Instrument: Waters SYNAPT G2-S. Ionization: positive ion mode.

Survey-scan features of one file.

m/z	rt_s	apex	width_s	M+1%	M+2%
684.200	171	1.1e4	8	63	50
482.141	172	1.2e4	5	-	-
192.015	173	8.5e4	7	5	8
176.041	173	8.4e4	6	5	-
345.065	173	6.8e4	6	12	10
361.039	173	4.4e4	10	10	14
329.091	173	4.1e4	5	11	-
207.989	173	2.5e4	14	-	-
134.019	173	2.0e4	7	-	-
498.115	173	2.0e4	5	16	8
514.089	173	1.3e4	10	17	-
170.033	173	1.1e4	15	-	-
136.049	174	4.0e4	14	6	-
114.067	177	2.3e4	11	6	-
132.095	177	1.5e4	9	-	-
132.077	179	1.3e6	9	5	-
715.158	185	2.3e4	10	45	13
368.424	185	1.6e4	73	-	-
430.387	185	9.5e3	86	-	-
360.361	186	2.4e5	86	26	4
731.132	186	1.2e5	10	40	18
296.065	186	1.3e4	8	12	-
455.114	186	1.1e4	12	21	16
458.470	187	1.9e4	68	37	-
381.250	187	1.3e4	10	25	-
514.532	188	2.0e4	59	43	-
684.199	189	1.5e4	69	-	-
832.234	190	9.9e3	37	68	63
758.218	193	1.6e4	55	76	62
486.501	194	1.2e4	56	-	-
332.331	195	7.7e5	131	24	3
824.245	195	5.6e4	14	50	16
264.119	196	2.6e4	7	13	-
230.248	196	1.8e4	140	-	-
1118.332	196	9.2e3	25	-	-
246.108	197	7.5e4	7	11	2
258.110	197	3.9e4	6	11	-
104.107	197	1.7e4	7	-	-
204.098	197	1.1e4	27	13	-
710.203	198	4.8e4	57	-	-
685.200	198	1.1e4	63	-	-
220.093	199	3.3e4	10	13	-
182.191	199	1.9e4	41	16	-
202.082	199	1.0e4	9	-	-
240.232	200	2.0e4	32	-	-
711.206	201	2.1e4	61	26	-
753.234	202	3.7e4	55	-	-
1117.329	202	1.3e4	26	-	-
178.951	203	2.1e4	22	-	-
751.229	207	3.2e5	51	44	-
240.269	208	1.5e4	128	-	-
262.103	216	2.6e4	4	11	-
675.198	216	2.3e4	26	41	-
693.176	216	2.3e4	61	43	-
280.113	216	1.2e4	4	-	-
822.327	216	1.1e4	24	44	18
186.088	217	1.2e4	5	-	-
766.264	217	1.1e4	6	51	-
279.093	217	1.1e4	146	-	-
175.119	222	9.8e3	14	-	-
733.136	246	1.9e4	69	-	-
731.133	251	1.1e5	72	42	-
348.325	256	1.4e4	137	-	-
306.306	258	2.5e4	137	-	-
381.250	261	1.8e4	73	-	-
346.310	261	1.3e4	135	-	-
164.129	264	9.9e3	107	-	-
304.299	265	1.1e6	137	21	-
375.213	267	1.7e4	96	-	-
354.284	269	9.7e3	123	-	-
212.238	272	1.9e4	140	-	-
304.372	273	1.0e4	80	-	-
527.244	295	2.2e4	73	-	-
571.270	295	2.0e4	72	-	-
615.296	296	1.7e4	72	30	15
439.192	296	1.1e4	76	22	-
483.218	300	1.8e4	72	-	-
659.322	302	1.3e4	71	-	-
130.160	309	9.9e3	134	-	-
103.076	323	9.0e3	5	-	-
731.131	366	4.2e4	11	-	-
1005.030	375	5.5e4	5	-	-
710.203	379	1.5e4	43	-	-
1081.810	383	3.0e4	6	-	-
212.238	383	1.1e4	6	-	-
751.228	384	4.9e4	59	-	-
710.198	384	1.1e4	11	-	-
333.333	385	3.7e4	100	34	-
360.361	385	2.8e4	61	-	-
305.302	387	5.5e4	120	-	-
752.230	388	6.6e4	5	-	-
732.135	400	2.0e4	28	-	-
753.234	400	1.1e4	30	-	-
693.179	402	9.4e3	9	-	-
272.258	405	1.1e4	5	-	-
753.235	442	1.5e4	4	-	-
1128.977	499	2.6e4	8	-	-
1171.905	520	9.9e3	6	-	-
158.952	543	1.0e4	55	-	-
164.129	591	1.2e4	11	-	-
381.250	592	1.1e4	24	29	-
258.280	595	1.1e4	12	-	-
160.903	595	1.1e4	7	-	-
922.417	596	9.9e3	7	41	-
751.230	597	1.4e6	6	43	12
731.133	597	6.5e5	6	40	16
710.204	597	3.3e5	6	42	9
693.178	597	1.4e5	6	41	10
715.159	597	4.2e4	6	45	11
429.239	597	2.0e4	6	-	-
738.235	597	1.9e4	6	46	-
766.266	597	1.4e4	6	-	-
338.341	598	2.0e4	8	-	-
822.329	598	1.8e4	7	51	13
149.025	598	1.1e4	6	-	-
457.270	599	4.6e4	6	29	14
441.296	599	1.4e4	6	26	-
374.340	600	1.0e4	5	-	-
346.310	601	3.6e4	7	25	-
348.325	601	3.4e4	7	27	-
428.372	601	2.7e4	7	30	-
402.357	601	2.6e4	7	31	-
358.367	601	2.5e4	12	25	-
485.301	601	1.4e4	6	36	-
721.485	601	1.3e4	6	-	-
332.600	601	1.2e4	6	-	-
332.456	601	1.2e4	7	-	-
332.379	601	1.1e4	7	-	-
304.300	602	4.6e6	7	23	2
240.269	602	1.2e5	6	18	-
212.238	602	8.3e4	6	15	-
326.378	602	2.4e4	7	25	-
332.738	602	1.6e4	6	-	-
318.279	602	1.3e4	8	22	-
332.824	602	1.2e4	6	-	-
332.904	602	1.2e4	6	-	-
320.294	602	1.1e4	9	-	-
537.354	602	9.3e3	7	-	-
332.331	603	7.3e6	5	23	3
430.387	603	4.0e4	11	30	-
332.581	603	2.6e4	5	-	-
332.954	603	1.8e4	10	-	-
284.331	603	1.1e4	8	-	-
402.408	603	9.9e3	9	28	-
276.269	603	9.4e3	6	-	-
360.362	604	1.8e6	8	25	3
1117.331	604	9.1e4	9	67	26
536.163	604	5.8e4	8	54	39
268.300	604	3.3e4	8	21	-
1097.234	604	2.9e4	8	67	31
1059.278	605	3.4e4	11	62	19
585.354	605	2.4e4	8	37	-
1076.304	605	2.4e4	9	66	24
1013.665	605	2.4e4	8	63	30
312.362	605	1.3e4	8	25	-
992.735	605	1.1e4	18	-	-
565.385	605	9.1e3	8	-	-
388.393	606	3.2e4	10	32	-
579.434	606	1.0e4	8	-	-
591.437	606	9.5e3	9	42	43
610.182	607	2.9e5	7	56	42
458.471	607	1.9e5	9	35	6
721.504	607	4.8e4	9	46	13
663.453	607	3.3e4	8	46	18
340.393	607	2.3e4	12	29	-
1000.691	607	1.6e4	10	-	-
605.450	607	1.5e4	9	-	-
703.493	607	1.1e4	9	-	-
701.407	607	9.0e3	7	-	-
355.069	609	2.2e4	20	34	22
717.507	609	1.8e4	10	-	-
677.472	609	1.5e4	9	54	-
299.257	609	1.3e4	9	-	-
130.160	609	1.1e4	15	-	-
311.258	609	9.6e3	9	-	-
631.469	609	9.5e3	7	40	-
593.451	609	9.0e3	10	-	-
684.200	610	6.4e5	8	64	50
486.501	610	1.3e5	10	37	7
182.191	610	7.9e4	9	14	-
313.273	610	3.8e4	9	21	-
691.488	610	2.6e4	10	48	26
731.526	610	1.8e4	11	49	-
978.754	610	1.3e4	11	39	-
705.129	610	1.3e4	8	65	59
621.447	610	1.1e4	8	-	-
564.505	610	9.8e3	8	-	-
619.468	610	9.5e3	8	-	-
763.547	610	9.3e3	15	50	-
368.424	611	1.5e5	13	30	4
999.684	611	3.6e4	9	-	-
705.502	611	3.4e4	10	45	28
957.675	611	3.2e4	9	64	32
745.541	611	2.2e4	9	62	-
684.574	611	1.6e4	8	60	-
1005.803	611	1.6e4	6	28	-
429.087	611	1.5e4	10	-	-
936.747	611	1.5e4	10	71	24
339.288	611	1.5e4	9	24	-
411.396	611	1.4e4	7	31	-
1001.691	611	1.4e4	9	-	-
607.466	611	1.3e4	9	37	-
670.557	611	1.3e4	10	49	-
341.017	611	1.3e4	13	37	-
993.739	611	1.1e4	10	60	-
680.579	611	1.1e4	9	56	-
327.289	611	9.7e3	10	-	-
694.588	611	9.5e3	5	-	-
719.519	612	3.4e4	11	54	-
733.535	612	2.6e4	11	56	35
698.589	612	1.8e4	8	-	-
759.556	612	1.6e4	9	-	-
638.569	612	1.6e4	7	46	-
977.771	612	1.1e4	10	-	-
633.485	612	9.9e3	8	45	-
758.218	613	5.3e5	9	71	60
514.532	613	2.5e5	12	40	8
985.706	613	2.6e4	10	84	38
712.604	613	1.5e4	10	46	-
649.478	613	1.4e4	10	41	-
787.585	613	1.4e4	9	-	-
612.554	613	1.3e4	12	44	-
964.782	613	1.0e4	10	73	-
628.549	613	9.8e3	8	-	-
664.583	613	9.5e3	8	-	-
708.610	613	9.0e3	12	53	-
779.147	614	1.6e4	9	68	60
773.570	614	1.4e4	7	44	-
666.600	615	6.3e4	11	44	-
640.584	615	5.0e4	12	43	11
692.615	615	4.0e4	11	52	-
747.550	615	2.4e4	10	52	28
761.567	615	2.0e4	11	52	31
610.574	615	1.5e4	13	48	-
943.695	616	2.4e4	11	66	32
656.579	616	1.5e4	10	51	-
654.600	616	1.5e4	14	42	-
680.616	616	1.2e4	10	-	-
726.619	616	1.1e4	11	59	-
775.579	616	1.1e4	8	62	-
283.263	616	9.6e3	36	-	-
341.304	616	9.3e3	20	-	-
677.509	617	1.7e4	8	42	-
971.727	617	1.5e4	10	69	41
922.766	617	1.2e4	14	65	-
740.636	617	1.1e4	7	50	-
542.563	617	1.0e4	12	49	-
832.237	618	3.5e5	8	82	68
694.630	618	5.7e4	13	48	-
813.597	618	2.2e4	5	23	-
570.595	618	2.0e4	14	51	-
607.563	618	1.6e4	12	56	-
853.165	618	1.6e4	6	40	89
829.641	618	1.6e4	3	-	-
789.593	618	1.2e4	11	60	-
812.620	618	1.1e4	11	-	-
668.615	619	8.2e4	14	43	12
705.541	619	1.3e4	8	52	-
817.627	619	1.1e4	7	73	-
664.624	619	1.0e4	18	41	-
760.589	619	9.1e3	11	-	-
638.605	620	2.5e4	15	50	-
733.572	620	1.1e4	9	-	-
710.625	620	1.0e4	11	-	-
493.496	620	1.0e4	8	-	-
736.640	620	9.2e3	15	63	-
906.255	622	1.6e5	10	85	79
522.594	622	3.2e4	16	43	-
785.601	622	1.8e4	12	60	-
684.611	622	1.8e4	8	48	-
901.685	622	1.5e4	10	73	49
439.377	622	9.0e3	17	-	-
533.526	623	2.0e4	10	38	-
750.656	623	1.5e4	13	66	-
682.630	623	1.2e4	16	-	-
776.673	623	1.0e4	8	73	-
796.696	623	1.0e4	8	-	-
724.641	623	1.0e4	9	-	-
383.329	623	1.0e4	20	-	-
845.652	623	9.0e3	8	60	-
696.646	624	4.9e4	16	44	16
738.656	624	2.6e4	11	53	-
467.407	624	2.1e4	14	33	-
712.641	624	1.9e4	11	52	-
880.754	624	1.6e4	11	68	45
759.585	624	1.6e4	10	-	-
828.694	624	1.5e4	9	-	-
507.511	624	1.5e4	9	34	-
666.638	624	1.4e4	17	48	-
811.616	624	1.3e4	12	-	-
521.527	624	1.1e4	11	48	-
859.671	624	9.7e3	12	79	-
950.798	624	9.5e3	20	74	-
980.274	625	1.0e5	12	97	92
752.672	625	4.4e4	11	52	-
764.672	625	3.7e4	11	52	-
519.438	625	3.4e4	8	19	-
799.617	625	2.7e4	11	59	-
773.601	625	2.5e4	12	56	-
790.688	625	2.5e4	11	62	-
493.423	625	2.4e4	13	36	-
963.723	625	1.8e4	11	67	-
726.657	625	1.7e4	11	53	-
825.632	625	1.5e4	13	66	-
663.625	625	1.1e4	15	-	-
877.650	625	9.5e3	9	-	-
747.587	625	9.5e3	10	58	-
547.542	625	9.1e3	11	-	-
778.688	626	6.2e4	11	49	-
787.616	626	4.2e4	12	54	-
804.703	626	3.6e4	12	62	-
481.423	626	3.1e4	15	35	-
908.787	626	2.6e4	12	60	27
842.708	626	2.6e4	10	60	-
761.602	626	2.2e4	13	46	-
929.716	626	2.1e4	14	83	43
816.705	626	1.1e4	11	62	-
550.626	627	1.7e5	19	41	9
766.687	627	9.1e4	12	50	-
740.672	627	4.4e4	11	50	11
507.439	627	3.9e4	14	38	-
856.723	627	2.9e4	13	68	-
839.648	627	2.8e4	13	59	-
775.616	627	2.7e4	13	48	-
533.454	627	2.0e4	15	41	-
830.721	627	1.3e4	11	56	-
561.557	627	1.3e4	10	41	-
894.748	627	1.1e4	14	54	-
917.695	627	1.1e4	14	53	-
865.663	627	1.1e4	13	-	-
891.668	627	1.1e4	10	61	-
617.511	627	9.7e3	17	-	-
792.703	628	1.2e5	13	53	-
521.454	628	1.0e5	16	35	-
495.439	628	7.9e4	16	33	7
818.719	628	7.0e4	13	57	-
754.688	628	6.2e4	13	51	16
801.632	628	5.0e4	14	57	-
813.633	628	4.7e4	13	57	-
844.735	628	2.7e4	12	59	-
897.765	628	1.8e4	10	-	-
535.542	628	1.4e4	12	46	-
573.485	628	1.1e4	18	44	-
677.643	628	9.4e3	18	49	-
806.719	629	1.5e5	13	53	-
780.703	629	1.4e5	13	50	-
1054.292	629	6.0e4	15	105	105
547.470	629	5.6e4	16	40	-
827.648	629	5.2e4	15	56	-
789.631	629	4.4e4	16	48	-
870.739	629	4.1e4	11	68	-
896.764	629	2.8e4	13	60	-
884.752	629	2.6e4	12	60	-
936.817	629	1.6e4	14	76	-
549.557	629	1.0e4	11	56	-
883.722	629	9.3e3	7	-	-
509.454	630	1.2e5	17	33	8
535.470	630	1.1e5	17	36	-
768.703	630	1.1e5	14	50	15
815.648	630	7.4e4	17	57	-
832.734	630	6.8e4	13	55	-
561.485	630	3.6e4	18	42	-
853.664	630	2.3e4	15	60	-
858.750	630	2.1e4	13	52	-
820.735	631	2.1e5	14	54	-
794.719	631	2.0e5	14	54	-
867.679	631	3.3e4	17	58	-
957.746	631	1.1e4	12	86	-
599.501	631	9.0e3	17	53	-
782.718	632	1.3e5	16	50	15
846.750	632	9.1e4	15	59	-
841.664	632	6.9e4	16	59	-
803.647	632	5.0e4	17	48	22
898.774	632	4.8e4	14	62	-
872.764	632	4.2e4	16	61	-
369.350	632	2.9e4	30	-	-
441.319	632	1.1e4	85	-	-
894.699	632	9.5e3	17	-	-
808.734	634	2.1e5	15	53	-
523.470	634	1.9e5	20	37	8
549.485	634	1.8e5	19	38	-
834.750	634	1.5e5	16	56	-
829.663	634	7.7e4	17	55	-
575.501	635	6.8e4	21	42	-
855.679	635	5.3e4	19	61	-
860.765	635	5.2e4	17	63	-
919.705	635	1.5e4	14	68	-
537.485	636	1.9e5	22	37	8
796.734	636	1.6e5	17	50	-
563.501	636	1.0e5	21	40	-
900.795	636	3.6e4	19	61	-
1128.310	636	3.1e4	19	105	-
589.516	636	2.0e4	19	40	-
881.695	636	1.9e4	19	61	-
601.516	636	1.8e4	23	46	-
893.694	636	1.4e4	17	-	-
873.707	636	9.9e3	5	-	-
822.750	637	2.3e5	18	51	-
843.679	637	8.6e4	20	53	-
817.662	637	6.3e4	21	50	21
